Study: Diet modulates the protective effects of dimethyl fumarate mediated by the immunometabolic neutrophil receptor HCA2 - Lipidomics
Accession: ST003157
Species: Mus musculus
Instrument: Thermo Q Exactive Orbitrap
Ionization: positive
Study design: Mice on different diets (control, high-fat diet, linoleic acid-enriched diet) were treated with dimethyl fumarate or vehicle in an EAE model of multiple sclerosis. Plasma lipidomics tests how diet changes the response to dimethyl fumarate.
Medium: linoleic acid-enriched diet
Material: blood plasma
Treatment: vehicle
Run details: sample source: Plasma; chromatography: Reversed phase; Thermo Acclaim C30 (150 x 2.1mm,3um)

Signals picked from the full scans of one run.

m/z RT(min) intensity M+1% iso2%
749.547 16.57 4.2e6 58 -
744.592 16.57 2.4e6 54 -
856.676 16.57 2.2e6 52 14
727.565 16.57 2.0e6 66 -
619.602 16.57 1.9e6 49 -
850.670 16.57 1.6e6 54 -
803.700 16.57 1.5e6 55 -
383.315 16.57 1.3e6 - -
782.603 16.57 1.3e6 60 -
810.681 16.57 1.0e6 - -
804.585 16.57 9.6e5 43 -
723.623 16.57 4.1e5 - -
724.618 16.57 4.0e5 32 -
707.678 16.57 3.5e5 - -
437.362 16.57 2.6e5 - -
706.680 16.57 2.4e5 - -
852.683 16.61 3.5e6 - -
1352.116 16.61 2.5e6 91 49
787.640 16.61 6.4e5 - -
810.718 16.61 2.5e5 - -
825.684 16.61 2.5e5 - -
654.639 16.66 6.4e6 43 -
676.621 16.66 5.1e6 45 10
519.440 16.66 3.8e6 36 -
870.694 16.66 3.6e6 60 17
491.409 16.66 2.7e6 31 -
729.543 16.66 2.4e6 42 16
1283.143 16.66 2.0e6 90 -
854.697 16.66 1.8e6 55 -
1361.190 16.66 1.6e6 84 43
1378.133 16.66 1.6e6 92 42
1404.149 16.66 1.4e6 95 44
1367.201 16.66 1.2e6 84 -
736.645 16.66 1.0e6 47 -
636.628 16.66 1.0e6 38 -
1341.186 16.66 6.4e5 79 -
1315.169 16.66 6.0e5 92 -
750.634 16.66 5.8e5 - -
749.639 16.66 4.5e5 - -
604.602 16.71 9.3e6 47 10
622.613 16.71 4.7e6 47 -
1266.201 16.71 1.5e6 89 -
586.592 16.71 1.2e6 40 -
1491.315 16.71 1.0e6 91 -
918.695 16.71 8.3e5 - -
810.638 16.71 7.9e5 - -
763.583 16.71 6.7e5 46 -
892.677 16.71 6.4e5 45 -
874.666 16.71 4.5e5 62 -
860.691 16.71 3.2e5 - -
809.589 16.71 3.1e5 - -
781.557 16.71 2.7e5 - -
905.669 16.75 1.1e7 56 15
973.657 16.75 3.3e6 55 18
1041.645 16.75 2.2e6 56 18
1459.288 16.75 2.2e6 87 43
1652.375 16.75 2.1e6 96 59
818.663 16.75 1.8e6 51 -
1109.633 16.75 1.5e6 66 19
919.689 16.75 1.1e6 - -
922.659 16.75 1.1e6 60 -
1630.391 16.75 9.2e5 122 -
1528.264 16.75 9.0e5 100 50
895.640 16.75 8.7e5 54 37
853.654 16.75 8.6e5 50 -
1177.620 16.75 7.8e5 56 -
778.608 16.75 7.4e5 44 -
1279.524 16.75 6.9e5 - -
758.628 16.75 6.2e5 45 -
987.675 16.75 6.1e5 67 -
1245.028 16.75 6.1e5 117 -
1055.662 16.75 5.7e5 58 -
963.628 16.75 5.7e5 57 42
920.707 16.75 5.6e5 44 -
990.646 16.75 5.0e5 59 -
948.741 16.75 4.3e5 - -
1347.512 16.75 4.3e5 37 -
1031.615 16.75 4.3e5 47 58
1024.772 16.75 4.0e5 68 -
1245.606 16.75 3.9e5 59 -
872.178 16.75 3.8e5 - -
840.645 16.75 3.8e5 48 -
1126.623 16.75 3.4e5 51 -
1058.632 16.75 3.2e5 87 -
1191.635 16.75 3.1e5 72 -
780.551 16.75 3.1e5 - -
1313.016 16.75 2.7e5 - -
1167.593 16.75 2.5e5 79 -
1279.022 16.75 2.4e5 - -
939.661 16.75 2.4e5 88 -
974.158 16.75 2.4e5 - -
1415.497 16.75 2.3e5 - -
866.661 16.80 9.4e5 57 -
838.184 16.80 6.4e5 - -
1123.650 16.80 5.2e5 61 -
547.472 16.80 3.4e5 - -
1099.602 16.80 3.0e5 - -
904.715 16.80 2.9e5 - -
1173.843 16.80 2.4e5 - -
844.678 16.84 4.4e6 53 18
998.757 16.84 4.2e5 66 -
830.689 16.88 4.6e5 21 -
1048.795 16.88 2.7e5 73 -
1717.358 16.88 2.7e5 131 63
632.634 16.90 9.2e6 45 11
1649.374 16.90 2.4e6 95 51
1646.370 16.90 2.3e6 118 63
614.624 16.90 1.4e6 47 -
902.666 16.90 1.3e6 52 18
851.658 16.90 6.6e5 - -
1525.261 16.90 4.4e5 110 59
1624.391 16.90 3.8e5 120 66
1106.631 16.90 3.5e5 50 -
970.654 16.90 2.9e5 75 -
892.639 16.90 2.8e5 65 43
867.706 16.90 2.6e5 - -
1038.643 16.94 5.5e5 64 -
920.313 16.97 1.1e7 92 83
630.619 16.97 1.2e6 46 -
648.630 16.97 5.8e5 58 -
950.758 16.97 5.7e5 56 -
1487.244 16.97 3.9e5 - -
1323.178 16.97 3.2e5 79 -
1551.276 16.97 2.6e5 82 -
866.704 16.97 2.3e5 - -
675.554 17.00 7.4e6 44 10
670.599 17.00 4.6e6 43 -
672.628 17.00 4.1e6 45 11
739.586 17.00 3.9e6 48 14
650.645 17.00 3.7e6 50 11
734.630 17.00 2.9e6 51 -
453.394 17.00 6.6e5 35 -
691.529 17.00 6.4e5 50 -
1325.192 17.00 5.4e5 79 35
517.426 17.00 4.6e5 36 -
1328.120 17.00 4.6e5 69 -
916.678 17.00 4.4e5 55 -
1389.222 17.00 2.4e5 64 -
894.696 17.05 3.5e6 57 25
755.560 17.05 4.0e5 67 22
789.602 17.08 1.1e7 53 15
784.647 17.08 1.0e7 54 15
805.576 17.08 1.6e6 61 24
701.571 17.08 1.2e6 44 14
767.621 17.08 5.7e5 50 -
567.442 17.08 5.4e5 35 -
841.720 17.08 5.3e5 - -
1000.776 17.08 5.3e5 63 27
826.668 17.08 3.5e5 46 -
696.616 17.13 7.4e5 52 -
646.613 17.16 3.7e6 42 -
624.631 17.16 2.9e6 46 10
1054.301 17.16 8.5e5 101 93
606.620 17.16 7.5e5 39 -
812.656 17.16 5.5e5 72 12
644.636 17.16 4.8e5 41 -
662.647 17.16 2.6e5 47 -
684.629 17.20 9.3e5 52 12
761.628 17.25 8.7e5 52 14
769.613 17.25 6.4e5 56 17
756.673 17.25 4.5e5 47 14
747.631 17.29 7.0e5 56 17
892.679 17.29 6.0e5 61 -
787.643 17.29 4.6e5 35 -
727.587 17.29 3.7e5 47 106
819.726 17.29 2.6e5 17 -
690.638 17.31 9.5e6 46 10
668.656 17.31 8.4e6 47 12
870.697 17.31 5.4e6 55 16
650.646 17.31 1.3e6 43 -
836.696 17.31 5.4e5 - -
759.613 17.31 4.6e5 - -
986.759 17.31 4.6e5 67 -
1358.289 17.31 4.0e5 106 47
733.613 17.31 3.9e5 - -
754.657 17.31 3.7e5 - -
722.632 17.31 2.7e5 52 -
782.688 17.31 2.5e5 54 -
751.625 17.31 2.5e5 55 -
1008.741 17.31 2.4e5 76 -
706.613 17.31 2.4e5 48 -
1326.262 17.35 1.4e6 101 44
742.670 17.35 3.7e5 46 -
618.619 17.38 1.2e7 46 11
636.630 17.38 5.4e6 46 -
1294.236 17.38 2.3e6 88 42
600.609 17.38 1.3e6 45 10
674.586 17.38 5.3e5 47 14
705.580 17.42 3.7e5 39 -
1012.774 17.42 2.5e5 57 -
1401.225 17.45 9.4e5 97 -
919.687 17.45 4.2e5 - -
765.600 17.48 1.3e7 52 14
781.575 17.48 1.5e6 - -
851.698 17.48 1.4e6 56 -
543.440 17.48 7.3e5 - -
760.644 17.52 1.3e7 54 15
1433.181 17.52 2.9e6 - -
848.693 17.52 1.8e6 53 -
829.715 17.55 8.4e6 51 14
